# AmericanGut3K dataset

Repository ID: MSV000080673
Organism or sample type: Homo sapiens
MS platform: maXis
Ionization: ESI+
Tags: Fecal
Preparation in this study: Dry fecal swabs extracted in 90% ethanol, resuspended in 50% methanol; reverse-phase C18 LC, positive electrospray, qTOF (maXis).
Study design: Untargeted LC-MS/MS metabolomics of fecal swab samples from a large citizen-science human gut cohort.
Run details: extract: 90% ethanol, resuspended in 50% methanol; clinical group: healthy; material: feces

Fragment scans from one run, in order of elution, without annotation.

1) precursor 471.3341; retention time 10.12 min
Tall: m/z 471.3292
Medium: m/z 469.4102
Short: m/z 92.0961	98.9821	299.2666	347.1682	411.2418	412.7918	432.9684	448.9577	452.3175	454.3477	465.9519	468.5468	469.7374

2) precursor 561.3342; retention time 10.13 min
Tall: m/z 559.3793
Medium: m/z 469.2969	559.4427	559.5170
Short: m/z 79.0304	87.0447	124.0873	177.1124	184.2098	222.9713	223.0170	227.0895	250.2552	282.2830	299.1451	299.3065	310.3058	331.3336	347.0764	395.1239	457.2849	477.5754	515.3201	516.3221	518.0679	546.5018	559.2651

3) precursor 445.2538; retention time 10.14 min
Tall: m/z 399.2308	443.1350	443.3008	443.3379
Medium: m/z 341.1928	353.2328	370.3486	401.2361	409.4871	422.9831	431.4288	442.2384	443.1973

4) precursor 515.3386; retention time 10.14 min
Tall: m/z 90.0920	177.0177	177.0951	187.0873	227.2061	253.1388	283.2714	313.1637	357.1955	411.2693	445.2466	455.2722	457.3365	471.3505	474.2672	475.0305	481.2672	512.4522	513.3763	513.5139

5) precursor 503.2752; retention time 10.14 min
Tall: m/z 82.9475	107.9706	221.1566	312.1265	357.1758	411.2588	457.2762	458.2886	459.3603	468.4532	500.3701	501.3427	501.4536
Medium: m/z 275.8802	285.8181

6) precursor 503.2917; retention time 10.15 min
Tall: m/z 219.1442	254.2430	254.9783	357.1849	397.4854	399.2199	399.2467	439.2439	443.4070	457.2770	457.4748	501.2935	501.3294	501.3716	501.4212
Medium: m/z 267.1965	445.3684	458.2783

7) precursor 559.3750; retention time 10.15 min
Tall: m/z 559.3825
Short: m/z 121.1019	124.0865	173.0759	184.2141	190.9710	226.8629	320.2121	353.0735	390.9612	393.1770	457.2713	473.2716	493.9524	515.3299	516.3120	516.3431	517.0311	531.2894	556.5316	557.2867	557.3414	557.5345

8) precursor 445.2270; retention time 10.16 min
Tall: m/z 399.2407	400.2336	443.2990	443.3405
Medium: m/z 123.1144	145.0943	227.1942	283.1478	298.9698	329.1591	357.1900	378.9625	385.0281	385.4413	397.0610	442.2634	442.9588

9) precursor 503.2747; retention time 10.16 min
Tall: m/z 503.2823
Medium: m/z 457.2708
Short: m/z 87.0464	167.0531	283.0028	333.1532	373.1641	411.2606	437.2519	443.3992	444.2790	446.2399	458.2809	460.3474	462.0255	485.2331	486.3588	488.5211	499.0517	501.2125	501.3257	501.3701

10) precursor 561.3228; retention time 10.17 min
Tall: m/z 559.3817	561.3224
Medium: m/z 559.5164
Short: m/z 106.0774	241.1004	251.7295	255.0593	281.2892	282.2795	284.2681	284.3069	299.1472	309.3279	310.2858	311.1979	317.2965	355.9934	415.1735	437.4546	457.2817	478.5072	502.2697	503.9890	515.3180	516.3149	519.9587	541.3704	553.7797	559.2792

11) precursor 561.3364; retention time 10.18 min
Tall: m/z 559.3820
Medium: m/z 282.2796	515.3247	559.5096
Short: m/z 87.0411	89.0588	124.0874	133.0901	153.0909	172.1321	183.0650	209.0440	219.1044	226.9493	232.9772	254.9783	341.1936	345.1790	425.3872	457.2783	469.3078	516.3268	520.2745	536.3604	547.5200	558.4808	559.0265	559.2162	559.3131

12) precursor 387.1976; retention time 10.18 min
Tall: m/z 387.1998
Medium: m/z 341.1970	385.2564
Short: m/z 82.9430	150.1186	197.1406	220.9682	286.9208	296.1063	319.1651	321.0533	322.0187	342.1617

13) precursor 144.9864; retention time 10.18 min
Tall: m/z 121.9654
Medium: m/z 131.9599
Short: m/z 133.9577

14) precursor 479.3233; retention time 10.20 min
Tall: m/z 98.9837	479.3217
Medium: m/z 311.1365
Short: m/z 124.9328	174.1195	267.1661	281.2882	329.2038	335.1272	433.1040	435.3596	473.1803	477.2546	477.3839	477.4361

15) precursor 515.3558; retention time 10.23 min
Tall: m/z 515.3586
Medium: m/z 512.5200
Short: m/z 160.9562	216.1012	227.1723	246.2246	274.2704	305.2899	371.0581	379.1606	512.3885	513.3353	513.5023

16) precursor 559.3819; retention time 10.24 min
Tall: m/z 559.3824
Medium: m/z 515.3073	556.4194	557.4050
Short: m/z 87.0435	164.1399	182.8105	204.1316	299.1461	325.2114	333.1352	457.2748	473.2965	497.9432	513.3882	515.2320	516.3795	556.3132	556.5404	557.3670

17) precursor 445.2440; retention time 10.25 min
Tall: m/z 445.2412
Medium: m/z 342.1901	399.2376	400.2414	443.3286
Short: m/z 127.1254	168.0746	353.2365	359.1869	374.9672	423.0014

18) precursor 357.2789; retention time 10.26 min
Tall: m/z 357.2743
Medium: m/z 133.1006	159.1221	175.1512	247.1611	355.2697
Short: m/z 93.0688	107.0823	109.1031	122.1044	149.1371	163.1461	169.0987	183.1170	187.1495	190.9702	202.1663	205.1017	215.1664	221.1539	229.1810	232.8837	235.1668	236.1665	245.7884	249.1862	258.2205	261.1785	263.1974	298.2897	310.3000	311.9743	313.1407	339.2630	354.8524	355.2333

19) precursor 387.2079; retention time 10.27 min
Tall: m/z 341.1947	385.2568
Medium: m/z 79.0462	173.1366	184.8781	295.1793	321.2362

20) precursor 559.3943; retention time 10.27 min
Tall: m/z 124.0854	515.3138	557.3703	557.4226
Medium: m/z 87.0445	158.0199	173.1548	290.9691	311.2866	369.0589	371.2313	411.2757	412.1814	457.2891	469.3121	477.9576	479.3276	491.2816	501.3861	550.3202	555.0475	555.9282	556.3641	556.4107	557.1959	557.5716

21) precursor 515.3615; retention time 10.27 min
Tall: m/z 515.3550
Medium: m/z 89.0619	278.2650	467.3539	469.3077	471.3255	513.3843
Short: m/z 90.9818	125.1147	202.1080	217.1376	220.9812	337.2064	340.2955	411.2735	443.2603	512.4807	512.5153	512.8178	513.4691	513.5121

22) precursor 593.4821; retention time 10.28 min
Tall: m/z 310.3111	591.3804
Medium: m/z 115.0839	227.1963	267.0009	278.0570	291.1229	311.3141	370.3388	410.9444	468.4148	489.2664	523.0406	544.3830	552.9374	575.5868	579.3011	589.3871	590.3987

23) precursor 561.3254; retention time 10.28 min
Tall: m/z 559.3802	561.3256
Medium: m/z 515.3154	516.3201	559.5151
Short: m/z 124.0854	132.8295	242.2813	299.0908	341.2024	371.2401	400.2298	412.2283	413.0916	424.9853	457.2831	458.2831	469.3155	471.3475	501.3107	517.3212	518.8069	519.7820	522.9141	524.4401	527.4711	543.3835	558.1733	558.3686	559.3004

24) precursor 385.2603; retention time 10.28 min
Tall: m/z 385.2564
Medium: m/z 154.0557	165.0952	299.1466	338.3429	341.1910	383.2772
Short: m/z 123.1111	135.1185	204.1326	319.1900

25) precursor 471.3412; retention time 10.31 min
Tall: m/z 127.1575	138.0362	193.1266	370.4575	468.7006	469.3147	469.3612	469.4252
Medium: m/z 151.1125	153.1604	303.9929	314.8024	324.1186	327.2064	361.9130	429.1934	468.2448	469.0059	469.2059

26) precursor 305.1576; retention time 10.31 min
Tall: m/z 305.1570
Short: m/z 303.1293	303.3170

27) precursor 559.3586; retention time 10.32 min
Tall: m/z 87.0443	125.0833	152.0751	203.1244	237.0879	282.2885	450.0383	478.4702	515.3210	516.3444	517.3286	551.5078	556.5278	557.3765
Medium: m/z 80.9574	115.0620	181.1275	222.9778	239.1263	264.2715	310.3127	358.9082	418.2041	423.2034	479.3100	516.2970	556.3558	557.4319

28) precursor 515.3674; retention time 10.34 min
Tall: m/z 172.1119	271.1424	283.2615	284.2663	284.2986	285.2727	306.1547	411.2658	434.9685	468.3753	469.3127	469.3636	512.2893	512.3875	513.3840

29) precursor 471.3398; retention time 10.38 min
Tall: m/z 147.1216	163.0713	171.1306	200.1450	268.3293	348.2767	368.1231	400.9996	425.2859	469.0159	469.3172

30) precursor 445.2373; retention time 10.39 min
Tall: m/z 443.2917	445.2396
Medium: m/z 399.2410	443.3314
Short: m/z 101.0742	133.0826	154.0603	175.0331	442.2603
